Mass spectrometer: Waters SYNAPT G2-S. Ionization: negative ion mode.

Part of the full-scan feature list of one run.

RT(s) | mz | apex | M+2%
33 | 272.959 | 1.4e5 | 26
33 | 158.978 | 3.8e4 | 13
33 | 114.988 | 9.4e3 | 13
35 | 164.935 | 2.3e4 | -
37 | 307.151 | 4.9e3 | -
38 | 124.007 | 2.0e4 | 5
40 | 195.051 | 1.3e5 | 1
40 | 179.056 | 5.8e4 | -
40 | 157.036 | 1.6e4 | -
40 | 161.045 | 1.2e4 | -
40 | 155.046 | 8.3e3 | -
40 | 191.056 | 7.5e3 | -
40 | 177.040 | 7.2e3 | -
40 | 165.040 | 6.6e3 | -
40 | 131.034 | 5.8e3 | -
40 | 135.029 | 5.6e3 | -
40 | 451.111 | 5.4e3 | -
40 | 466.124 | 4.9e3 | -
41 | 173.009 | 8.2e4 | -
41 | 149.045 | 6.9e4 | -
41 | 439.085 | 4.5e4 | -
41 | 377.086 | 3.6e4 | 29
41 | 341.109 | 3.0e4 | -
41 | 154.998 | 1.9e4 | -
41 | 351.057 | 1.5e4 | -
41 | 601.137 | 7.8e3 | -
41 | 117.019 | 5.7e3 | -
41 | 223.046 | 5.1e3 | -
41 | 539.138 | 4.5e3 | 40
42 | 133.014 | 2.7e4 | -
42 | 115.003 | 1.4e4 | -
42 | 209.030 | 5.3e3 | -
43 | 166.018 | 1.5e5 | 4
43 | 196.028 | 2.3e4 | -
43 | 369.104 | 6.5e3 | -
44 | 145.014 | 3.1e4 | -
44 | 224.023 | 1.4e4 | 4
44 | 101.024 | 1.1e4 | -
46 | 187.072 | 1.2e4 | -
47 | 254.981 | 1.4e5 | -
47 | 175.024 | 3.1e4 | -
48 | 191.020 | 1.2e6 | 1
48 | 111.008 | 6.3e5 | -
48 | 405.029 | 1.8e4 | 4
48 | 421.003 | 9.5e3 | 11
48 | 383.047 | 5.2e3 | -
49 | 129.019 | 3.4e4 | 2
49 | 130.998 | 7.5e3 | -
50 | 467.092 | 1.6e4 | 11
50 | 147.029 | 1.3e4 | -
51 | 243.062 | 3.6e4 | -
51 | 153.030 | 1.6e4 | -
52 | 167.021 | 1.1e5 | -
52 | 217.035 | 7.1e3 | -
52 | 187.072 | 5.5e3 | -
52 | 257.114 | 4.5e3 | -
53 | 173.986 | 1.0e5 | -
53 | 369.104 | 4.8e3 | -
54 | 203.997 | 2.1e4 | -
54 | 424.049 | 5.4e3 | -
55 | 343.078 | 4.9e4 | -
55 | 180.033 | 2.4e4 | -
55 | 293.034 | 2.2e4 | -
55 | 249.007 | 1.9e4 | -
55 | 177.040 | 8.6e3 | -
55 | 247.002 | 4.7e3 | -
57 | 264.000 | 8.8e3 | -
57 | 188.002 | 5.9e3 | -
58 | 173.009 | 4.1e4 | -
58 | 351.056 | 1.3e4 | 3
58 | 204.980 | 6.2e3 | 5
61 | 159.029 | 1.2e4 | -
61 | 344.040 | 6.0e3 | -
61 | 220.976 | 4.4e3 | -
62 | 249.007 | 1.7e4 | -
62 | 188.056 | 8.4e3 | -
62 | 115.039 | 5.5e3 | -
63 | 285.061 | 9.2e3 | -
63 | 359.098 | 9.1e3 | -
65 | 260.023 | 7.7e4 | 4
65 | 222.991 | 5.6e4 | -
65 | 205.035 | 2.0e4 | -
65 | 125.024 | 7.5e3 | -
65 | 330.083 | 6.8e3 | -
66 | 157.014 | 3.0e4 | -
66 | 175.024 | 1.8e4 | -
66 | 270.128 | 4.4e3 | -
68 | 117.019 | 5.2e3 | -
69 | 147.029 | 1.8e4 | -
70 | 263.023 | 3.2e4 | -
70 | 303.029 | 2.0e4 | -
70 | 179.046 | 1.3e4 | -
70 | 250.058 | 6.2e3 | -
70 | 481.070 | 5.6e3 | -
70 | 135.056 | 4.8e3 | -
71 | 524.114 | 6.0e3 | 13
71 | 302.088 | 4.4e3 | -
72 | 507.136 | 5.5e3 | -
72 | 260.023 | 5.1e3 | -
73 | 359.073 | 3.1e4 | -
73 | 245.114 | 9.4e3 | -
73 | 192.981 | 8.4e3 | -
73 | 205.035 | 6.3e3 | -
74 | 265.119 | 1.4e5 | -
74 | 289.056 | 5.8e3 | -
74 | 440.084 | 5.3e3 | -
74 | 319.067 | 4.6e3 | -
75 | 381.013 | 2.0e4 | 5
75 | 227.067 | 9.8e3 | -
75 | 389.109 | 4.5e3 | -
76 | 279.995 | 2.7e5 | -
76 | 200.002 | 2.3e4 | -
77 | 324.072 | 1.3e5 | 2
77 | 424.038 | 8.5e4 | -
77 | 161.045 | 3.6e4 | -
77 | 113.024 | 8.3e3 | -
77 | 175.024 | 7.4e3 | -
77 | 143.035 | 4.3e3 | -
79 | 218.996 | 7.9e3 | -
80 | 173.009 | 9.6e3 | -
80 | 267.073 | 8.7e3 | -
80 | 129.019 | 7.2e3 | -
81 | 328.045 | 1.8e4 | -
81 | 275.022 | 1.4e4 | -
82 | 188.002 | 6.8e4 | -
82 | 174.077 | 4.9e3 | -
83 | 204.981 | 3.0e5 | 3
83 | 125.024 | 2.6e4 | -
83 | 432.952 | 5.0e3 | -
84 | 279.996 | 1.1e4 | 8
84 | 234.992 | 4.4e3 | -
85 | 319.067 | 5.5e4 | 3
85 | 358.078 | 5.2e3 | -
86 | 215.103 | 4.2e4 | -
86 | 182.046 | 1.3e4 | -
86 | 138.056 | 6.8e3 | -
86 | 173.093 | 6.1e3 | -
86 | 205.035 | 5.8e3 | -
87 | 413.109 | 7.0e3 | -
87 | 263.023 | 4.7e3 | -
88 | 395.029 | 1.4e4 | 8
88 | 424.038 | 4.8e3 | -
88 | 216.088 | 4.4e3 | -
90 | 194.049 | 1.4e4 | 5
90 | 237.091 | 8.5e3 | -
90 | 188.002 | 6.8e3 | -
90 | 174.077 | 5.5e3 | -
91 | 204.981 | 3.8e4 | -
91 | 329.088 | 1.0e4 | -
92 | 463.110 | 4.3e4 | 4
92 | 289.056 | 8.5e3 | -
93 | 230.114 | 2.0e4 | -
93 | 187.109 | 7.2e3 | -
93 | 120.012 | 6.7e3 | -
93 | 142.051 | 6.0e3 | -
93 | 191.019 | 5.5e3 | -
94 | 238.021 | 5.5e3 | -
94 | 268.050 | 4.7e3 | -
95 | 258.991 | 1.8e4 | 5
95 | 162.023 | 4.4e3 | -
96 | 211.037 | 8.2e3 | -
96 | 315.072 | 6.2e3 | -
96 | 338.091 | 4.7e3 | -
97 | 283.068 | 6.6e4 | -
97 | 202.072 | 4.7e4 | -
97 | 204.981 | 4.1e4 | 4
97 | 151.026 | 9.1e3 | -
97 | 263.023 | 6.7e3 | -
99 | 218.997 | 3.7e4 | -
99 | 147.066 | 1.8e4 | -
99 | 131.034 | 1.1e4 | -
99 | 270.109 | 1.1e4 | -
99 | 111.008 | 8.4e3 | -
99 | 205.035 | 6.9e3 | -
99 | 253.082 | 6.7e3 | -
99 | 264.054 | 6.5e3 | -
101 | 215.103 | 7.7e4 | -
101 | 173.093 | 1.2e4 | -
101 | 309.116 | 7.4e3 | -
101 | 301.092 | 4.6e3 | -
102 | 302.060 | 6.9e4 | -
102 | 603.121 | 6.9e4 | -
102 | 227.997 | 6.4e4 | -
102 | 203.002 | 3.2e4 | -
102 | 125.024 | 1.5e4 | -
102 | 549.110 | 1.0e4 | -
102 | 283.141 | 7.9e3 | -
102 | 323.039 | 6.8e3 | -
102 | 137.024 | 6.2e3 | -
103 | 331.067 | 1.3e4 | -
104 | 232.976 | 1.3e4 | -
104 | 142.051 | 5.9e3 | -
104 | 285.061 | 5.9e3 | -
104 | 471.163 | 5.1e3 | -
104 | 173.045 | 5.1e3 | -
104 | 303.119 | 4.4e3 | -
105 | 301.056 | 7.2e5 | -
105 | 263.023 | 1.1e5 | 4
105 | 113.024 | 4.5e4 | -
105 | 477.125 | 2.3e4 | -
